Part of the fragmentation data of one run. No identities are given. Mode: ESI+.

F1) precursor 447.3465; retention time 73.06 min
289.083 / 999, 141.090 / 711, 307.263 / 303, 99.133 / 142, 429.525 / 122, 148.981 / 50,
167.047 / 32, 289.690 / 26, 387.420 / 24, 419.187 / 22, 389.054 / 21

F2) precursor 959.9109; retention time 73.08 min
942.880 / 999, 959.904 / 548, 659.652 / 428, 604.669 / 412, 660.591 / 391, 941.683 / 265,
603.707 / 251, 662.847 / 233, 578.572 / 209, 688.713 / 182, 899.963 / 178, 632.654 / 163,
686.902 / 148, 924.046 / 146

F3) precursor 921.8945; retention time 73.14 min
905.020 / 999, 648.753 / 307, 903.907 / 236, 622.616 / 206, 621.688 / 198, 620.691 / 189,
565.637 / 180, 647.600 / 138, 594.752 / 73, 862.817 / 72, 591.682 / 69, 593.873 / 67,
566.602 / 65, 861.728 / 65

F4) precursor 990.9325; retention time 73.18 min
691.728 / 999, 690.713 / 966, 973.977 / 803, 578.595 / 768, 689.743 / 725, 717.693 / 694,
606.582 / 636, 716.700 / 503, 579.581 / 481, 607.618 / 428, 688.668 / 407, 605.603 / 380,
577.574 / 353, 972.976 / 280

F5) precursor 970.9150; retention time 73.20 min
954.129 / 999, 953.328 / 674, 671.722 / 499, 952.422 / 274, 732.802 / 247, 673.723 / 226,
715.731 / 196, 910.663 / 155, 617.737 / 129, 954.830 / 119, 697.779 / 115, 686.948 / 111,
729.495 / 81, 587.621 / 79

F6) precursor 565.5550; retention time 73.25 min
281.303 / 999, 548.489 / 668, 547.471 / 598, 253.314 / 260, 291.289 / 231, 297.330 / 202,
299.327 / 155, 141.174 / 144, 155.192 / 111, 127.155 / 106, 283.290 / 99, 265.202 / 93,
179.143 / 90, 181.145 / 87

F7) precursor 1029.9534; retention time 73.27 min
1011.225 / 999, 999.991 / 720, 1012.200 / 311, 1012.815 / 274, 443.313 / 250, 993.869 / 222,
1014.069 / 210, 970.294 / 198, 990.087 / 157, 759.545 / 153, 661.843 / 153, 986.558 / 141,
281.153 / 134, 1001.056 / 128

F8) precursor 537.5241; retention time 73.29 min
281.294 / 999, 520.235 / 663, 519.318 / 438, 239.232 / 211, 482.353 / 154, 169.197 / 142,
282.307 / 128, 155.093 / 127, 463.900 / 103, 141.019 / 93, 263.298 / 81, 439.264 / 81,
504.213 / 69, 477.109 / 64

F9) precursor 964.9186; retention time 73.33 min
665.681 / 999, 578.571 / 939, 691.773 / 848, 664.669 / 846, 579.584 / 790, 690.683 / 620,
577.539 / 369, 663.713 / 293, 689.763 / 171, 948.013 / 163, 662.701 / 154, 550.634 / 117,
693.779 / 117, 551.609 / 93

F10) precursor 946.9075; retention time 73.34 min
929.424 / 999, 664.780 / 828, 930.205 / 332, 707.297 / 331, 888.876 / 307, 887.061 / 304,
911.750 / 300, 659.755 / 275, 665.779 / 234, 890.410 / 213, 883.431 / 192, 599.563 / 190,
593.719 / 183, 832.933 / 164

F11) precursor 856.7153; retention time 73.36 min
184.046 / 999, 796.789 / 393, 838.889 / 342, 480.676 / 264, 570.691 / 182, 812.203 / 176,
544.475 / 164, 782.792 / 148, 818.933 / 148, 534.434 / 137, 600.646 / 128, 599.523 / 124,
722.481 / 123, 822.208 / 120

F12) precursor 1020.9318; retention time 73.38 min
737.748 / 999, 738.752 / 498, 625.612 / 312, 739.809 / 280, 675.711 / 266, 623.625 / 256,
626.604 / 245, 709.699 / 173, 651.662 / 161, 735.704 / 147, 653.673 / 143, 652.633 / 137,
627.599 / 132, 1003.054 / 131

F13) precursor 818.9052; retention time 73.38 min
184.073 / 999, 185.077 / 93, 749.857 / 43, 409.387 / 41, 246.294 / 37, 773.747 / 37,
449.147 / 37, 216.951 / 36, 291.357 / 36, 207.809 / 35, 132.090 / 34

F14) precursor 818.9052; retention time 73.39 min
818.916 / 999, 783.908 / 90, 800.688 / 49, 775.590 / 46, 650.555 / 33, 795.122 / 29,
776.913 / 26, 785.932 / 23, 793.797 / 22, 438.435 / 21, 731.471 / 20, 782.694 / 19,
220.122 / 17, 183.940 / 17

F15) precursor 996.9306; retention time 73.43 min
979.952 / 999, 647.657 / 172, 650.764 / 82, 723.808 / 74, 613.641 / 65, 713.766 / 50,
651.770 / 41, 978.290 / 39, 641.671 / 38, 980.769 / 36, 712.757 / 33, 737.781 / 30,
627.622 / 29, 739.760 / 25

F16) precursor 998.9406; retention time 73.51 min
184.072 / 999, 746.519 / 895, 815.296 / 708, 409.129 / 631, 284.146 / 591, 435.455 / 581,
361.015 / 567, 544.943 / 554, 575.352 / 554, 929.313 / 509, 139.149 / 499, 524.032 / 494,
554.330 / 464

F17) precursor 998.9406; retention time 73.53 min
982.033 / 999, 981.242 / 472, 980.205 / 366, 699.790 / 251, 650.159 / 139, 589.778 / 103,
631.662 / 95, 887.060 / 74, 955.812 / 71, 614.667 / 70, 964.251 / 65, 939.167 / 64,
617.633 / 63, 651.802 / 63

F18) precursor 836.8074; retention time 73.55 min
794.916 / 999, 552.291 / 596, 242.991 / 571, 753.526 / 519, 776.743 / 513, 806.594 / 478,
630.435 / 447, 797.927 / 400, 828.384 / 366, 722.181 / 363, 434.204 / 361, 792.763 / 360,
819.489 / 350, 553.102 / 291

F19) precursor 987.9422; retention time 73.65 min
969.641 / 999, 971.001 / 867, 687.765 / 687, 688.803 / 559, 604.621 / 531, 690.686 / 337,
928.292 / 265, 714.622 / 241, 578.957 / 231, 576.631 / 213, 686.435 / 206, 689.882 / 186,
916.969 / 179, 291.248 / 170

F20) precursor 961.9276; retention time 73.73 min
942.745 / 999, 943.655 / 641, 709.516 / 520, 780.464 / 478, 932.100 / 466, 951.288 / 457,
687.895 / 441, 617.586 / 428, 203.190 / 424, 825.011 / 415, 848.841 / 399, 347.303 / 368,
933.325 / 354, 603.943 / 304

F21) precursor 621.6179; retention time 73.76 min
565.479 / 999, 309.198 / 875, 365.358 / 488, 155.096 / 449, 603.531 / 444, 509.220 / 336,
337.393 / 325, 253.190 / 322, 433.224 / 310, 283.167 / 246, 183.166 / 239, 563.293 / 235,
281.333 / 219, 141.105 / 201

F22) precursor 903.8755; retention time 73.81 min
647.733 / 999, 885.679 / 292, 619.718 / 194, 886.859 / 151, 621.744 / 145, 844.762 / 126,
604.779 / 122, 563.668 / 113, 868.279 / 109, 675.731 / 106, 537.640 / 81, 623.627 / 77,
635.541 / 61, 633.766 / 60

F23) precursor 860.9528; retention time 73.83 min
860.947 / 999, 842.805 / 232, 767.530 / 52, 607.409 / 50, 818.482 / 49, 844.091 / 47,
798.882 / 47, 766.562 / 40, 603.621 / 40, 601.426 / 40, 780.704 / 31, 748.965 / 31,
311.728 / 29, 554.541 / 27

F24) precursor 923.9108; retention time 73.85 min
905.981 / 999, 641.384 / 642, 882.528 / 470, 591.885 / 450, 906.737 / 442, 783.692 / 370,
865.284 / 361, 769.836 / 355, 812.134 / 342, 863.636 / 334, 613.940 / 329, 880.696 / 321,
835.714 / 268, 810.827 / 266

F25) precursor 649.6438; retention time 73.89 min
631.638 / 999, 593.549 / 539, 337.390 / 476, 591.488 / 401, 537.509 / 383, 621.792 / 371,
585.823 / 364, 632.626 / 335, 589.444 / 318, 529.570 / 314, 619.694 / 314, 392.664 / 285,
607.140 / 269, 391.324 / 258

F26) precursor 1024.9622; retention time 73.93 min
1008.043 / 999, 675.719 / 288, 1007.268 / 228, 739.717 / 133, 1006.232 / 92, 741.801 / 91,
678.740 / 77, 613.649 / 66, 765.745 / 62, 767.777 / 62, 965.023 / 60, 740.729 / 51,
725.810 / 46, 988.885 / 46

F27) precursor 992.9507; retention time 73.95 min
693.837 / 999, 719.733 / 892, 578.676 / 825, 692.744 / 817, 691.742 / 598, 579.569 / 559,
718.781 / 448, 577.643 / 411, 690.815 / 254, 606.594 / 238, 607.708 / 208, 976.109 / 201,
605.668 / 139, 974.539 / 113

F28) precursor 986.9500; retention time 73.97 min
687.783 / 999, 603.638 / 685, 970.050 / 535, 969.152 / 209, 601.766 / 208, 661.630 / 179,
968.293 / 173, 577.639 / 169, 686.526 / 158, 713.711 / 149, 600.010 / 118, 575.626 / 117,
950.662 / 110, 425.963 / 105

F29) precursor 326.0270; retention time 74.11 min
266.989 / 999, 224.979 / 466, 266.005 / 395, 223.978 / 77, 222.993 / 28, 248.973 / 22,
285.000 / 20

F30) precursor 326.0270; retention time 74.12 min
265.993 / 999, 266.933 / 371, 308.319 / 117, 307.317 / 97, 265.052 / 54, 309.216 / 41,
267.894 / 40, 289.286 / 31, 269.322 / 26, 284.265 / 25, 240.133 / 23

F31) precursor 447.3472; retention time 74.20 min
289.127 / 999, 141.096 / 818, 307.234 / 379, 429.444 / 137, 99.123 / 97, 387.080 / 58,
148.987 / 57, 430.401 / 28, 287.773 / 25

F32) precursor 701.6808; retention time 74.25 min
391.435 / 999, 683.730 / 700, 401.394 / 506, 275.243 / 308, 307.327 / 298, 643.630 / 286,
681.954 / 261, 674.217 / 214, 181.228 / 208, 533.376 / 206, 393.457 / 170, 668.816 / 170,
579.471 / 156, 341.361 / 149

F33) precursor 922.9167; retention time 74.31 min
904.755 / 999, 889.494 / 448, 905.689 / 443, 862.806 / 317, 723.622 / 280, 863.579 / 240,
837.776 / 226, 851.966 / 204, 739.975 / 194, 885.931 / 193, 760.534 / 190, 847.470 / 171,
586.108 / 169, 888.134 / 166

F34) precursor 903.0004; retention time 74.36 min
603.687 / 999, 885.831 / 364, 601.539 / 219, 884.453 / 105, 629.641 / 82, 894.237 / 80,
843.862 / 71, 577.685 / 65, 844.884 / 60, 843.216 / 49, 861.886 / 43, 605.821 / 35,
818.787 / 31, 561.522 / 31

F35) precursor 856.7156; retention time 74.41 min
183.962 / 999, 839.744 / 47, 838.806 / 38, 600.578 / 35, 797.152 / 28, 592.547 / 25

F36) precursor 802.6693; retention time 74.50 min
183.999 / 999, 784.876 / 127, 690.897 / 49, 759.120 / 31, 770.984 / 27, 661.447 / 24,
785.852 / 24

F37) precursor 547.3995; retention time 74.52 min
305.129 / 999, 435.229 / 522, 530.406 / 363, 323.138 / 209, 529.517 / 171, 417.294 / 81,
487.236 / 62, 528.864 / 39, 459.371 / 24, 192.977 / 23

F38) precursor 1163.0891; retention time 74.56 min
861.934 / 999, 1145.348 / 940, 1121.036 / 604, 1093.224 / 534, 889.851 / 313, 1146.324 / 308,
825.812 / 302, 1127.222 / 279, 1135.380 / 261, 1107.082 / 243, 1088.793 / 190, 1129.797 / 190,
1134.561 / 158, 1038.714 / 151

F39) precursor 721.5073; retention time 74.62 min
184.073 / 999, 185.076 / 104, 125.000 / 30

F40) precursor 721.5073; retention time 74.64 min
184.014 / 999, 703.714 / 800, 702.737 / 581, 661.499 / 406, 595.464 / 230, 663.461 / 194,
685.846 / 180, 689.447 / 170, 662.595 / 138, 705.732 / 137, 665.719 / 134, 575.555 / 101,
679.400 / 100, 594.574 / 97

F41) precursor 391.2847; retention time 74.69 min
279.160 / 999, 148.984 / 841, 113.100 / 290, 261.072 / 211, 167.006 / 172, 373.214 / 26,
374.198 / 21

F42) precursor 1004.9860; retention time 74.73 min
988.155 / 999, 731.913 / 393, 730.888 / 354, 986.584 / 348, 705.933 / 283, 970.139 / 247,
987.462 / 170, 621.720 / 135, 593.711 / 134, 677.850 / 133, 649.725 / 129, 704.889 / 122,
620.565 / 115, 989.319 / 107

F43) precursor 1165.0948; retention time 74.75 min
1147.076 / 999, 1148.070 / 362, 1103.772 / 289, 1118.666 / 260, 787.624 / 225, 1155.793 / 224,
863.981 / 196, 1093.530 / 184, 983.564 / 175, 1146.173 / 173, 1076.943 / 165, 881.515 / 159,
381.344 / 138, 1058.539 / 129

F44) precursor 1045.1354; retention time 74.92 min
1027.229 / 999, 426.041 / 663, 745.682 / 552, 985.080 / 446, 1010.370 / 411, 1009.063 / 409,
461.823 / 353, 966.475 / 352, 971.221 / 335, 965.223 / 312, 643.343 / 309, 281.186 / 284,
670.511 / 281, 1013.928 / 249

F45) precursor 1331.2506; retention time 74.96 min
1315.348 / 999, 1272.279 / 285, 1274.464 / 178, 1298.089 / 177, 1313.957 / 175, 1217.439 / 163,
670.866 / 157, 1280.078 / 148, 1037.141 / 134, 614.746 / 130, 1152.068 / 125, 1300.780 / 123,
1091.138 / 117, 529.564 / 114

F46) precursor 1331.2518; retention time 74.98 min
1314.365 / 999, 1313.454 / 582, 1271.224 / 534, 1275.684 / 417, 681.644 / 391, 1267.568 / 346,
1190.728 / 319, 1257.203 / 318, 369.432 / 270, 1322.659 / 239, 829.935 / 234, 1307.925 / 207,
1213.938 / 200, 1271.926 / 181

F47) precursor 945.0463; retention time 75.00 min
927.279 / 999, 928.151 / 619, 926.424 / 465, 761.519 / 250, 672.567 / 172, 903.700 / 158,
881.836 / 148, 900.792 / 146, 870.391 / 139, 662.144 / 138, 578.376 / 128, 884.907 / 127,
841.593 / 124, 810.280 / 122

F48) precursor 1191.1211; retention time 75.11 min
889.908 / 999, 1173.394 / 703, 1172.587 / 446, 864.086 / 283, 525.784 / 170, 673.792 / 134,
1160.624 / 130, 1182.564 / 127, 705.944 / 106, 1148.110 / 104, 1133.479 / 95, 1061.665 / 92,
1145.999 / 91, 956.920 / 88

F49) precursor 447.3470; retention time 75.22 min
289.115 / 999, 141.103 / 482, 307.176 / 272, 85.089 / 107, 429.332 / 106, 149.023 / 36,
430.490 / 28

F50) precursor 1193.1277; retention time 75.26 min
891.893 / 999, 1131.429 / 958, 1174.978 / 906, 890.961 / 601, 1175.625 / 542, 1133.198 / 467,
698.391 / 407, 1137.376 / 379, 915.418 / 372, 1122.550 / 371, 1148.376 / 345, 1134.049 / 319,
1109.489 / 314, 1176.379 / 308

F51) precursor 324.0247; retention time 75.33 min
263.973 / 999, 265.008 / 471, 306.221 / 388, 305.223 / 135, 307.189 / 124, 287.138 / 54,
282.238 / 44, 211.071 / 26, 278.243 / 23, 226.284 / 23, 152.022 / 22, 281.091 / 22,
183.092 / 21

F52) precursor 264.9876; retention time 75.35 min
222.976 / 999, 264.986 / 720, 223.978 / 525, 224.978 / 217, 221.992 / 97, 247.972 / 53,
241.987 / 48

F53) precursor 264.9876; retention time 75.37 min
247.250 / 999, 205.161 / 230, 246.234 / 212, 209.193 / 127, 229.172 / 118, 218.930 / 109,
248.144 / 98, 223.094 / 97, 167.106 / 92, 177.167 / 83, 181.150 / 82, 153.176 / 75,
237.127 / 65, 163.185 / 57

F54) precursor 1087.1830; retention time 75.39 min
1049.250 / 999, 1051.265 / 627, 1070.006 / 582, 1036.486 / 540, 1029.141 / 504, 1044.371 / 482,
975.015 / 462, 1052.410 / 442, 1055.740 / 411, 751.753 / 377, 1042.090 / 359, 1023.865 / 351,
1027.818 / 342, 1068.793 / 305

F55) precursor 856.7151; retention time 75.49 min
183.975 / 999, 592.648 / 28, 796.921 / 27, 839.822 / 27, 838.976 / 26, 837.951 / 21

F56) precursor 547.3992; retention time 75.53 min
305.109 / 999, 435.273 / 567, 530.407 / 546, 529.394 / 271, 323.075 / 215, 417.322 / 73,
487.354 / 58, 489.275 / 48, 511.513 / 38, 193.029 / 28, 525.113 / 28, 539.010 / 20

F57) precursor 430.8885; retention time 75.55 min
320.928 / 999, 318.916 / 451, 208.940 / 101, 210.928 / 44, 413.219 / 29

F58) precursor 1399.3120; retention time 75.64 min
1383.439 / 999, 1382.447 / 823, 369.339 / 328, 1381.460 / 317, 1340.887 / 289, 1336.538 / 270,
437.191 / 267, 1231.214 / 247, 665.630 / 231, 1363.765 / 201, 1145.157 / 199, 1026.133 / 187,
821.177 / 180, 1301.270 / 172

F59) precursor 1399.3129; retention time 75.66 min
1382.474 / 999, 1380.785 / 431, 926.991 / 359, 1357.669 / 329, 1025.140 / 308, 835.703 / 278,
854.218 / 216, 1350.252 / 214, 1348.750 / 197, 1056.144 / 196, 1355.127 / 187, 551.485 / 185,
824.369 / 179, 543.614 / 174

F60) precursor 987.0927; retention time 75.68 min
970.042 / 999, 687.752 / 813, 969.326 / 596, 603.758 / 259, 968.502 / 213, 685.582 / 170,
577.766 / 121, 950.803 / 113, 424.015 / 86, 817.675 / 81, 928.753 / 80, 970.804 / 78,
842.867 / 77, 715.656 / 76

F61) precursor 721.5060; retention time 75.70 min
183.983 / 999, 703.693 / 674, 661.296 / 362, 595.560 / 244, 662.508 / 198, 704.690 / 147,
702.804 / 143, 663.382 / 100, 451.476 / 96, 185.024 / 96, 580.512 / 90, 676.971 / 82,
677.737 / 73, 679.625 / 73

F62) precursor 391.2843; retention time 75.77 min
279.129 / 999, 149.003 / 793, 113.087 / 291, 261.004 / 222, 166.979 / 172, 71.092 / 84,
373.379 / 35, 374.322 / 20

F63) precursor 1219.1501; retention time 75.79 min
1201.268 / 999, 918.038 / 829, 1202.326 / 364, 1176.442 / 216, 915.442 / 168, 538.936 / 167,
1191.448 / 147, 1065.468 / 143, 1168.667 / 135, 1185.834 / 124, 1217.096 / 121, 1216.281 / 112,
443.523 / 108, 797.101 / 105

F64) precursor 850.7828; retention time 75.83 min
791.638 / 999, 577.738 / 598, 551.514 / 521, 833.843 / 332, 832.950 / 313, 549.604 / 104,
184.039 / 100, 738.782 / 83, 576.603 / 69, 815.182 / 67, 792.841 / 61, 768.832 / 57,
708.488 / 56, 821.747 / 56

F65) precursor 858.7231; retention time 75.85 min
184.034 / 999, 185.156 / 252, 840.990 / 218, 841.779 / 169, 826.130 / 78, 186.045 / 60,
798.885 / 53, 840.049 / 52, 822.680 / 42, 801.295 / 38, 782.954 / 37, 678.549 / 37,
594.849 / 35, 555.762 / 35

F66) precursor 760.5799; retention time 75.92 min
183.972 / 999, 742.736 / 311, 743.764 / 278, 547.358 / 163, 505.266 / 151, 619.726 / 101,
283.013 / 84, 504.376 / 77, 702.350 / 69, 280.994 / 58, 431.186 / 53, 725.429 / 47,
700.655 / 43, 430.235 / 39

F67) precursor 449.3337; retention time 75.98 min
431.402 / 999, 389.065 / 581, 432.371 / 396, 391.298 / 295, 290.271 / 292, 291.285 / 215,
141.080 / 135, 440.870 / 129, 309.269 / 106, 308.215 / 104, 392.451 / 100, 364.370 / 88,
433.228 / 85, 419.296 / 77

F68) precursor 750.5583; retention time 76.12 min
184.182 / 999, 732.621 / 963, 691.971 / 865, 733.604 / 706, 720.777 / 322, 364.370 / 322,
185.111 / 298, 707.782 / 292, 390.266 / 288, 690.388 / 273, 731.729 / 226, 652.637 / 220,
186.035 / 170, 387.372 / 170

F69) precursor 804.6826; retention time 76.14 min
184.013 / 999, 786.487 / 274, 591.453 / 120, 787.482 / 109, 185.060 / 103, 663.663 / 82,
701.889 / 52, 177.124 / 44, 744.739 / 37, 211.184 / 35, 779.957 / 31, 798.169 / 30,
507.567 / 29, 769.670 / 28

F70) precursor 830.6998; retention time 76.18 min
184.018 / 999, 812.623 / 60, 185.016 / 25

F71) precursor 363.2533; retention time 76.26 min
247.053 / 999, 345.285 / 429, 303.101 / 338, 99.063 / 314, 265.203 / 287, 305.069 / 217,
149.067 / 186, 346.206 / 105, 317.204 / 98, 321.217 / 97, 275.261 / 84, 303.998 / 81,
327.215 / 71, 307.104 / 69

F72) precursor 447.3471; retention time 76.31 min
289.128 / 999, 141.106 / 510, 307.159 / 310, 99.095 / 105, 85.116 / 81, 429.307 / 69,
149.031 / 53, 387.320 / 29

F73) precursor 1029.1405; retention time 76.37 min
1011.678 / 999, 1012.371 / 504, 1010.541 / 225, 998.997 / 195, 968.984 / 187, 771.402 / 164,
576.568 / 149, 1019.656 / 141, 993.449 / 119, 741.589 / 94, 783.636 / 94, 954.791 / 91,
879.799 / 87, 602.621 / 82

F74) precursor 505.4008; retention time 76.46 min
487.400 / 999, 488.490 / 381, 445.284 / 320, 497.016 / 260, 446.542 / 162, 447.350 / 139,
411.302 / 101, 429.243 / 100, 463.396 / 94, 428.344 / 93, 301.138 / 68, 459.450 / 65,
460.421 / 65, 470.309 / 58

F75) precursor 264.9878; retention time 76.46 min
222.976 / 999, 264.987 / 726, 223.978 / 506, 224.979 / 196, 221.992 / 95, 247.972 / 50,
241.987 / 41

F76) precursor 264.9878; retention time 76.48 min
247.243 / 999, 205.189 / 359, 181.029 / 283, 165.204 / 281, 223.145 / 252, 248.219 / 194,
207.079 / 193, 219.180 / 190, 246.244 / 156, 163.152 / 144, 209.259 / 122, 183.234 / 117,
237.263 / 116, 201.009 / 106

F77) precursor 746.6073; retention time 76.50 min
184.041 / 999, 605.639 / 276, 728.774 / 211, 547.358 / 210, 729.610 / 208, 703.665 / 65,
686.339 / 62, 728.016 / 60, 688.516 / 55, 687.571 / 51, 714.401 / 33, 185.065 / 31,
710.346 / 27, 624.437 / 25

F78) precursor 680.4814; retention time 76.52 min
662.458 / 999, 663.520 / 884, 624.358 / 581, 620.189 / 319, 603.574 / 164, 644.627 / 150,
622.289 / 147, 636.425 / 133, 424.221 / 117, 634.162 / 103, 645.575 / 102, 648.378 / 99,
593.526 / 92, 418.030 / 90

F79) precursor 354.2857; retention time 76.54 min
103.052 / 999, 175.095 / 980, 337.234 / 716, 336.215 / 515, 294.198 / 199, 312.194 / 113,
296.172 / 100, 267.045 / 60, 318.207 / 59, 222.096 / 50, 295.034 / 41, 250.073 / 27,
308.364 / 27, 279.214 / 26

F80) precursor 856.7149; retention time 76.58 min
183.992 / 999, 838.961 / 59, 592.571 / 36, 673.775 / 25, 839.842 / 25, 838.033 / 23

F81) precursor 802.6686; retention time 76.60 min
183.998 / 999, 784.549 / 79, 759.687 / 28, 767.709 / 28, 510.554 / 23, 760.470 / 22

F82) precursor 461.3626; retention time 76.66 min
443.270 / 999, 401.249 / 427, 444.306 / 393, 289.177 / 316, 303.114 / 242, 403.342 / 222,
141.176 / 170, 418.761 / 125, 307.213 / 116, 255.116 / 115, 459.228 / 114, 155.148 / 114,
402.116 / 110, 419.384 / 99

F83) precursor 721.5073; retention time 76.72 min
184.000 / 999, 703.629 / 497, 661.358 / 258, 704.549 / 205, 595.494 / 124, 702.931 / 120,
663.539 / 112, 686.323 / 75, 665.554 / 70, 712.429 / 69, 591.711 / 67, 647.752 / 64,
537.728 / 54, 594.626 / 53

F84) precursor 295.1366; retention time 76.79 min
277.174 / 999, 235.134 / 264, 278.046 / 197, 253.081 / 138, 249.173 / 134, 237.135 / 131,
179.085 / 84, 267.110 / 81, 193.050 / 62, 171.061 / 60, 259.072 / 59, 217.099 / 48,
239.206 / 47, 263.097 / 46

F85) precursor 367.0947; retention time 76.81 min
309.010 / 999, 340.070 / 414, 349.225 / 202, 306.892 / 129, 350.255 / 48, 308.291 / 48,
348.324 / 40, 331.247 / 28, 321.249 / 22, 233.036 / 20

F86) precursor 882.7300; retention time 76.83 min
183.990 / 999, 864.572 / 271, 599.733 / 234, 823.677 / 233, 600.589 / 220, 865.614 / 176,
626.496 / 129, 581.604 / 96, 824.723 / 95, 873.778 / 89, 851.116 / 86, 601.572 / 82,
394.463 / 79, 421.358 / 77

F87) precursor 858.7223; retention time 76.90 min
183.956 / 999, 841.611 / 312, 185.090 / 281, 840.615 / 235, 798.718 / 64, 717.680 / 47,
800.316 / 42, 822.981 / 41, 814.285 / 31, 833.923 / 28, 351.162 / 28, 577.624 / 27,
704.475 / 25, 805.809 / 24

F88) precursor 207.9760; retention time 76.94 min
191.033 / 999, 190.157 / 668, 180.194 / 598, 126.132 / 420, 189.054 / 308, 193.001 / 298,
120.087 / 286, 166.024 / 213, 125.124 / 161

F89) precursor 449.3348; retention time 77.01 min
431.273 / 999, 389.151 / 444, 390.994 / 280, 432.186 / 230, 392.951 / 107, 369.263 / 103,
178.884 / 98, 290.203 / 96, 347.062 / 96, 193.201 / 94, 142.151 / 87, 403.152 / 85,
291.115 / 79, 433.069 / 71

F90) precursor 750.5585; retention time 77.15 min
184.073 / 999, 400.997 / 243, 185.077 / 188, 398.996 / 102, 399.997 / 79, 186.077 / 69,
387.286 / 68, 316.902 / 33, 121.102 / 29, 361.271 / 27, 173.954 / 23, 526.131 / 22,
565.694 / 21

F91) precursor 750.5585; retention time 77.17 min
732.656 / 999, 183.990 / 769, 692.110 / 700, 364.351 / 646, 390.368 / 548, 733.406 / 467,
741.557 / 361, 731.909 / 342, 693.149 / 300, 387.443 / 269, 707.563 / 252, 185.099 / 195,
690.775 / 193, 609.625 / 186

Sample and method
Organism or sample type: Homo sapiens
Acquired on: LTQ Orbitrap Velos
Strain: Calu-3
Time: 48 h
Extract: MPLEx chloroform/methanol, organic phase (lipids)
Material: cultured lung cells, lipid extract
Method: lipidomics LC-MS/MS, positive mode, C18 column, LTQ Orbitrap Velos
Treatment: pandemic H1N1 influenza virus (Cal04)
Data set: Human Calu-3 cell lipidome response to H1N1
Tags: omics, lipidomics, H7N9
